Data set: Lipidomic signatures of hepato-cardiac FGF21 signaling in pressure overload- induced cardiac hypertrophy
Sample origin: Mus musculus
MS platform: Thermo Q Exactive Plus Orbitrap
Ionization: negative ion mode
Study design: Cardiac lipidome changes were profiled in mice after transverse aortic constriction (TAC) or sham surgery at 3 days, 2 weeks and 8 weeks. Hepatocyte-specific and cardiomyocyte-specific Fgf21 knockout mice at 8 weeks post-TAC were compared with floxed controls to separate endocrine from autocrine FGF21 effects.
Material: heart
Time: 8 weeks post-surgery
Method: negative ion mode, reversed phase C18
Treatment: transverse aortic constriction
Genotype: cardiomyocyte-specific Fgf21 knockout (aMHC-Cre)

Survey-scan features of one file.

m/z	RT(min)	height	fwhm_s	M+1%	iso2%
224.8795	5.85	2.7e5	13	-	-
174.8867	5.85	1.8e5	8	-	-
176.8864	5.85	1.8e5	18	-	-
236.9298	5.85	1.7e5	30	-	-
175.8875	5.85	1.4e5	14	-	-
230.9310	5.85	8.3e4	6	-	-
218.8769	5.86	3.7e5	9	-	-
694.4817	5.86	2.5e5	7	-	-
255.2325	5.86	1.6e5	8	-	-
177.8876	5.86	1.3e5	12	-	-
246.9997	5.86	1.3e5	45	-	-
387.0269	5.86	1.1e5	23	-	-
163.8863	5.88	3.6e5	13	-	-
180.9722	5.88	1.8e5	8	-	-
709.6465	5.88	1.7e5	13	69	-
918.5479	5.88	1.5e5	17	-	-
172.8885	5.88	1.3e5	23	-	-
200.9971	5.88	9.3e4	34	-	-
746.6135	5.89	3.2e5	18	-	-
712.4930	5.89	3.1e5	8	-	-
764.5144	5.89	1.3e5	7	-	-
474.2859	5.89	9.6e4	13	-	-
838.4341	5.92	4.0e5	5	-	-
159.9742	5.92	2.9e5	6	-	-
156.9796	5.92	1.3e5	11	-	-
327.2331	5.92	1.0e5	7	-	-
799.5334	5.92	9.3e4	6	-	-
299.0147	5.92	8.5e4	10	-	-
224.9977	5.92	8.0e4	5	-	-
150.8882	5.94	3.2e5	3	-	-
919.4433	5.94	3.1e5	7	-	-
942.3941	5.94	2.9e5	4	-	-
902.4282	5.94	2.8e5	5	-	-
178.8871	5.94	2.6e5	16	-	-
161.8881	5.94	2.1e5	9	-	-
918.4439	5.94	2.1e5	6	-	-
800.5234	5.94	1.9e5	3	-	-
163.8881	5.94	1.9e5	9	-	-
177.8588	5.94	1.7e5	3	-	-
174.8598	5.94	1.4e5	4	-	-
160.8875	5.94	1.2e5	5	-	-
178.8576	5.94	1.1e5	6	-	-
473.2825	5.95	2.9e5	15	-	-
762.6007	5.95	2.7e5	15	59	-
164.8878	5.95	2.7e5	6	-	-
162.8871	5.95	2.3e5	9	-	-
212.8486	5.95	1.2e5	4	-	-
291.0074	5.95	1.2e5	46	-	-
233.0038	5.95	1.0e5	5	-	-
447.0277	5.95	9.8e4	5	-	-
497.0247	5.95	9.1e4	4	-	-
343.0025	5.95	8.8e4	4	-	-
573.0561	5.95	8.7e4	4	-	-
176.9969	5.95	8.4e4	15	-	-
183.0064	5.95	7.9e4	5	-	-
231.0045	5.95	7.5e4	21	-	-
423.0083	5.95	7.4e4	10	-	-
535.0220	5.95	6.1e4	14	-	-
248.9730	5.97	1.6e5	25	-	-
323.0137	5.97	1.2e5	19	-	-
241.0100	5.97	1.2e5	18	-	-
919.5520	5.97	9.5e4	8	-	-
373.0111	5.97	9.1e4	20	-	-
501.0363	5.97	8.5e4	10	-	-
236.9952	5.97	8.2e4	18	-	-
206.9719	5.97	7.7e4	11	-	-
180.8893	5.97	7.3e4	4	-	-
533.0426	5.97	7.3e4	7	-	-
159.9775	5.97	7.0e4	23	-	-
187.0965	5.97	6.7e4	18	-	-
279.0062	5.97	6.7e4	15	-	-
998.4912	5.98	2.0e5	18	-	-
250.9946	5.98	1.1e5	21	-	-
230.9311	5.98	9.8e4	10	-	-
383.0156	5.98	9.6e4	14	-	-
747.6107	5.98	8.7e4	12	-	-
333.0182	5.98	8.6e4	12	-	-
369.0360	5.98	7.7e4	4	-	-
371.0152	5.98	7.5e4	18	-	-
419.0331	5.98	7.2e4	19	-	-
409.0308	5.98	7.1e4	4	-	-
822.5670	6.00	1.3e5	8	-	-
353.0248	6.00	8.0e4	6	-	-
277.0105	6.00	6.5e4	5	-	-
276.9918	6.00	6.3e4	11	-	-
547.0580	6.00	5.9e4	11	-	-
262.9949	6.01	9.0e4	18	-	-
154.9729	6.02	1.0e5	11	-	-
259.0009	6.02	9.8e4	59	-	-
509.0242	6.02	7.4e4	15	-	-
485.0246	6.02	6.1e4	8	-	-
315.0075	6.02	6.0e4	11	-	-
399.0266	6.02	6.0e4	5	-	-
778.5393	6.03	1.3e5	5	-	-
233.1542	6.03	9.2e4	22	-	-
273.0167	6.03	8.5e4	21	-	-
341.0042	6.03	7.3e4	20	-	-
611.0340	6.03	6.9e4	11	-	-
465.0180	6.03	6.7e4	20	-	-
866.5478	6.03	6.6e4	6	-	-
340.8599	6.03	6.0e4	6	-	-
435.0276	6.03	6.0e4	6	-	-
401.0059	6.03	6.0e4	11	-	-
629.0251	6.03	5.8e4	7	-	-
427.0215	6.03	5.8e4	7	-	-
814.5612	6.05	3.9e5	12	57	-
341.8576	6.05	9.7e4	8	-	-
202.9928	6.05	6.1e4	18	-	-
990.5540	6.06	1.2e5	8	70	-
1024.5078	6.06	9.4e4	10	-	-
817.5577	6.06	9.0e4	8	-	-
192.9884	6.06	8.5e4	20	-	-
789.5279	6.06	7.9e4	11	-	-
197.0022	6.06	7.9e4	20	-	-
944.5636	6.06	7.4e4	6	-	-
893.5676	6.08	1.2e5	7	48	-
1025.5077	6.08	1.2e5	8	65	-
342.8553	6.08	1.1e5	8	-	-
193.9257	6.08	1.0e5	26	-	-
760.5586	6.08	9.7e4	5	-	-
339.0082	6.08	8.1e4	15	-	-
469.0295	6.08	7.8e4	7	-	-
166.0861	6.08	7.7e4	20	-	-
337.0297	6.08	7.5e4	20	-	-
264.9906	6.08	7.2e4	15	-	-
235.9304	6.08	7.2e4	10	-	-
230.9879	6.08	6.9e4	5	-	-
229.0089	6.09	7.0e4	19	-	-
162.9977	6.09	7.0e4	17	-	-
219.0043	6.09	6.6e4	20	-	-
267.0062	6.09	6.0e4	19	-	-
838.5406	6.10	1.6e5	12	52	-
433.0118	6.10	7.2e4	14	-	-
527.0347	6.10	6.5e4	12	-	-
281.0054	6.10	6.4e4	4	-	-
625.0498	6.10	6.1e4	19	-	-
221.1289	6.11	1.3e5	18	-	-
742.6327	6.11	1.1e5	5	37	-
836.5797	6.11	9.3e4	12	-	-
355.0203	6.11	8.9e4	21	-	-
838.5608	6.11	6.5e4	14	-	-
253.1192	6.11	6.2e4	18	-	-
859.5877	6.12	3.7e5	21	61	-
172.0967	6.12	3.7e5	20	12	-
843.5930	6.12	3.6e5	20	57	-
178.8573	6.12	2.0e5	4	-	-
242.9055	6.12	1.7e5	11	-	-
244.8227	6.12	1.6e5	9	-	-
750.5090	6.12	9.6e4	14	-	-
333.8564	6.12	8.8e4	9	-	-
205.8769	6.12	6.9e4	8	-	-
251.1399	6.12	6.8e4	17	-	-
453.0186	6.12	6.0e4	12	-	-
473.0052	6.12	5.9e4	8	-	-
246.8236	6.14	2.5e5	10	-	-
240.8249	6.14	1.7e5	10	-	-
243.8239	6.14	1.7e5	9	-	-
201.8581	6.14	1.5e5	9	-	-
161.9123	6.14	1.4e5	3	-	-
210.8474	6.14	1.3e5	5	-	-
334.8553	6.14	1.2e5	8	-	-
207.8777	6.14	1.1e5	9	-	-
242.8232	6.14	1.1e5	9	-	-
839.6194	6.14	1.1e5	21	80	-
245.8242	6.14	1.0e5	9	-	-
279.1714	6.14	1.0e5	20	-	-
248.8256	6.14	9.5e4	9	-	-
176.8581	6.14	9.4e4	4	-	-
198.8635	6.14	8.5e4	8	-	-
214.8457	6.14	7.9e4	9	-	-
204.9886	6.14	7.1e4	20	-	-
330.8573	6.14	6.9e4	10	-	-
541.0504	6.14	6.9e4	13	-	-
181.8560	6.14	6.2e4	9	-	-
521.0438	6.14	5.9e4	12	-	-
186.1125	6.15	1.3e5	21	-	-
336.8562	6.15	9.9e4	9	-	-
206.8499	6.16	1.3e5	10	-	-
772.5309	6.16	9.1e4	5	-	-
212.9972	6.16	8.3e4	20	-	-
338.8579	6.16	6.5e4	7	-	-
483.0087	6.16	5.9e4	11	-	-
937.4543	6.17	3.5e5	8	55	20
746.6151	6.17	1.5e5	14	-	-
176.8582	6.17	1.3e5	3	-	-
150.8882	6.17	1.2e5	9	-	-
1006.4117	6.17	7.2e4	3	-	-
349.0132	6.17	7.2e4	21	-	-
156.0653	6.17	6.2e4	15	-	-
230.9878	6.17	6.1e4	4	-	-
481.0130	6.17	6.0e4	16	-	-
252.9938	6.17	5.9e4	6	-	-
212.8486	6.19	2.5e5	10	-	-
311.1635	6.19	1.6e5	15	-	-
1012.4104	6.19	1.4e5	5	50	47
1009.4105	6.19	1.2e5	4	80	86
856.5115	6.19	1.1e5	8	60	-
180.8548	6.19	1.0e5	11	-	-
822.5302	6.19	6.4e4	8	-	-
731.6227	6.19	6.0e4	17	-	-
209.8490	6.20	1.5e5	11	-	-
992.4610	6.20	1.2e5	5	-	-
211.8492	6.20	9.4e4	9	-	-
659.5141	6.20	8.6e4	6	-	-
208.8481	6.20	8.1e4	9	-	-
245.0040	6.20	7.8e4	14	-	-
591.0475	6.20	6.2e4	17	-	-
178.8576	6.22	3.0e5	8	-	-
258.9008	6.22	1.0e5	9	-	-
179.8559	6.22	9.5e4	9	-	-
199.8501	6.22	9.0e4	8	-	-
184.8576	6.22	6.6e4	9	-	-
381.0196	6.22	6.4e4	20	-	-
174.8597	6.23	3.3e5	11	-	-
177.8588	6.23	3.1e5	11	-	-
759.5184	6.23	2.6e5	23	47	-
810.5665	6.23	2.6e5	7	57	-
182.8605	6.23	1.7e5	9	-	-
210.8478	6.23	1.6e5	8	-	-
176.8581	6.23	1.4e5	6	-	-
214.8507	6.23	1.3e5	12	-	-
219.1132	6.23	9.3e4	19	-	-
231.9312	6.23	9.2e4	13	-	-
389.0059	6.23	8.9e4	16	-	-
403.0215	6.23	7.3e4	10	-	-
187.9408	6.23	6.4e4	6	-	-
211.8461	6.23	6.2e4	7	-	-
796.5505	6.23	6.1e4	4	-	-
791.7073	6.24	3.9e5	11	32	-
182.8555	6.24	1.4e5	11	-	-
331.0222	6.24	5.8e4	16	-	-
317.0067	6.25	9.0e4	15	-	-
513.0191	6.25	7.1e4	18	-	-
912.4402	6.27	1.4e5	4	-	-
363.0293	6.27	7.7e4	12	-	-
561.0371	6.27	7.1e4	21	-	-
789.6955	6.28	2.7e5	11	-	-
780.5182	6.29	2.9e5	9	44	-
816.5330	6.29	1.8e5	6	-	-
1060.4309	6.29	1.3e5	5	-	-
1061.4300	6.31	1.7e5	5	94	106
255.2325	6.32	2.3e5	7	-	-
190.8871	6.34	3.2e5	5	-	-
910.4386	6.34	2.3e5	9	-	-
225.1238	6.34	9.5e4	26	-	-
848.5451	6.35	2.4e5	8	-	-
340.2032	6.35	1.9e5	7	-	-
911.4374	6.36	3.4e5	14	-	-
849.5475	6.36	2.5e5	6	-	-
830.4963	6.36	1.9e5	11	-	-
843.5512	6.36	1.3e5	15	-	-
341.0044	6.36	9.6e4	9	-	-
935.3932	6.38	3.8e5	9	-	-
878.4288	6.38	3.6e5	9	82	-
860.4395	6.38	3.3e5	9	-	-
178.8573	6.38	1.8e5	4	-	-
333.0179	6.38	9.6e4	8	-	-
806.5348	6.40	2.9e5	7	-	-
778.5520	6.40	1.4e5	7	-	-
179.8571	6.40	1.1e5	8	-	-
182.8604	6.41	1.6e5	10	-	-
180.8547	6.41	7.7e4	17	-	-
758.5132	6.42	3.6e5	7	-	-
158.8917	6.44	2.4e5	16	-	-
792.5552	6.44	2.1e5	6	-	-
820.4235	6.44	1.5e5	4	60	-
299.0159	6.44	1.4e5	8	-	-
211.8492	6.44	1.3e5	6	-	-
193.9257	6.44	1.2e5	6	-	-
846.4377	6.44	1.2e5	3	-	-
381.0197	6.44	1.1e5	11	-	-
240.8247	6.44	1.1e5	9	-	-
351.0089	6.44	9.0e4	6	-	-
495.0283	6.44	8.8e4	5	-	-
229.0088	6.44	8.8e4	9	-	-
559.0411	6.44	7.3e4	22	-	-
818.5346	6.45	3.4e5	8	48	-
233.0037	6.45	1.2e5	7	-	-
206.9416	6.45	1.0e5	5	-	-
242.9055	6.45	8.7e4	8	-	-
675.0468	6.45	6.9e4	5	-	-
580.4947	6.47	2.5e5	5	42	-
209.8489	6.47	1.7e5	11	-	-
246.8235	6.47	1.5e5	7	-	-
206.8499	6.47	1.4e5	10	-	-
246.9996	6.47	1.0e5	6	-	-
839.6186	6.47	1.0e5	8	-	-
397.0309	6.47	8.1e4	7	-	-
387.0269	6.47	8.0e4	11	-	-
152.9952	6.47	7.9e4	13	-	-
413.0254	6.47	7.9e4	6	-	-
214.8456	6.47	6.7e4	5	-	-
474.2862	6.47	6.3e4	6	-	-
178.8576	6.49	2.4e5	10	-	-
936.4546	6.49	1.8e5	9	-	-
179.8590	6.49	1.6e5	14	-	-
176.8581	6.49	1.4e5	12	-	-
333.8564	6.49	1.1e5	6	-	-
244.8226	6.49	1.1e5	8	-	-
243.8238	6.49	9.9e4	8	-	-
201.8580	6.49	8.3e4	8	-	-
161.9123	6.49	8.0e4	8	-	-
323.0135	6.49	7.2e4	7	-	-
248.8256	6.49	6.7e4	7	-	-
178.8871	6.49	6.4e4	5	-	-
904.4442	6.50	2.8e5	8	66	-
212.8485	6.50	2.4e5	12	-	-
886.4546	6.50	2.1e5	6	62	-
210.8477	6.50	1.2e5	12	-	-
856.5109	6.50	1.2e5	11	-	-
214.8506	6.50	8.8e4	9	-	-
221.1288	6.50	8.7e4	9	-	-
469.0297	6.50	8.3e4	6	-	-
174.9548	6.50	6.6e4	6	-	-
207.8776	6.50	6.4e4	7	-	-
202.9963	6.50	5.8e4	6	-	-
937.4531	6.52	3.4e5	9	62	-
285.0002	6.52	1.1e5	9	-	-
267.0096	6.52	8.2e4	18	-	-
744.5638	6.54	2.1e5	8	53	-
479.0336	6.54	1.0e5	4	-	-
445.0318	6.54	7.1e4	9	-	-
361.0129	6.54	6.7e4	9	-	-
246.9833	6.54	6.2e4	10	-	-
919.4005	6.55	3.0e5	5	53	68
447.0277	6.55	1.2e5	6	-	-
593.0434	6.55	8.0e4	10	-	-
529.0308	6.55	7.7e4	39	-	-
331.0224	6.55	7.1e4	5	-	-
774.5438	6.57	3.4e5	5	-	-
832.5507	6.57	9.4e4	13	-	-
176.8865	6.57	8.8e4	41	-	-
235.0028	6.57	8.7e4	15	-	-
212.9972	6.57	8.7e4	21	-	-
262.9947	6.57	6.2e4	9	-	-
234.9994	6.57	6.0e4	5	-	-
879.5955	6.58	2.7e5	11	-	-
852.4747	6.58	1.0e5	9	-	-
431.0160	6.58	7.8e4	29	-	-
283.0011	6.58	7.6e4	41	-	-
756.5194	6.58	6.7e4	8	-	-
481.0130	6.58	6.5e4	20	-	-
224.9953	6.58	6.0e4	33	-	-
156.9797	6.59	1.4e5	17	-	-
171.0188	6.59	7.8e4	27	-	-
917.5417	6.61	1.7e5	9	56	-
351.0086	6.61	1.3e5	3	-	-
160.9725	6.61	8.0e4	23	-	-
197.0022	6.61	7.7e4	47	-	-
819.5526	6.62	2.4e5	11	-	-
868.5353	6.62	1.9e5	10	-	-
793.5361	6.62	1.3e5	12	-	-
279.2329	6.62	1.1e5	9	-	-
415.0212	6.62	9.1e4	14	-	-
230.9870	6.62	8.4e4	8	-	-
341.0041	6.62	8.1e4	34	-	-
356.9994	6.62	6.9e4	9	-	-
743.5237	6.63	2.3e5	5	-	-
952.4919	6.63	1.4e5	10	-	-
307.0021	6.63	1.2e5	5	-	-
755.5591	6.63	1.0e5	4	-	-
455.0145	6.63	8.3e4	9	-	-
437.0234	6.63	8.1e4	36	-	-
597.0186	6.63	7.4e4	12	-	-
519.0270	6.63	7.2e4	21	-	-
605.0438	6.63	7.1e4	18	-	-
423.0083	6.63	7.0e4	9	-	-
207.0044	6.63	6.3e4	30	-	-
916.5385	6.65	2.7e5	8	-	-
248.9731	6.65	1.5e5	67	-	-
164.8879	6.65	1.4e5	10	-	-
323.0137	6.65	1.2e5	30	-	-
246.9998	6.65	1.1e5	31	-	-
162.8871	6.65	9.3e4	13	-	-
487.0206	6.65	8.8e4	10	-	-
397.0310	6.65	7.6e4	25	-	-
257.0047	6.65	6.6e4	22	-	-
399.0270	6.65	6.2e4	23	-	-
461.0433	6.65	6.0e4	5	-	-
413.0059	6.65	5.9e4	13	-	-
236.9299	6.66	1.2e5	25	-	-
170.9862	6.66	1.1e5	48	-	-
188.9970	6.66	8.7e4	33	-	-
161.8880	6.66	8.5e4	4	-	-
180.9909	6.66	8.2e4	12	-	-
226.9942	6.66	8.1e4	20	-	-
577.0319	6.66	8.0e4	30	-	-
533.0424	6.66	7.7e4	15	-	-
465.0181	6.66	7.7e4	32	-	-
337.0298	6.66	7.5e4	27	-	-
235.1449	6.66	7.3e4	5	-	-
234.9291	6.66	6.7e4	20	-	-
308.9980	6.66	6.4e4	23	-	-
198.9409	6.68	2.9e5	26	-	-
951.4908	6.68	2.6e5	9	-	-
838.5520	6.68	1.9e5	10	-	-
950.4919	6.68	1.6e5	8	-	-
178.8576	6.68	1.3e5	10	-	-
870.5475	6.68	1.1e5	11	57	-
259.0009	6.68	9.4e4	28	-	-
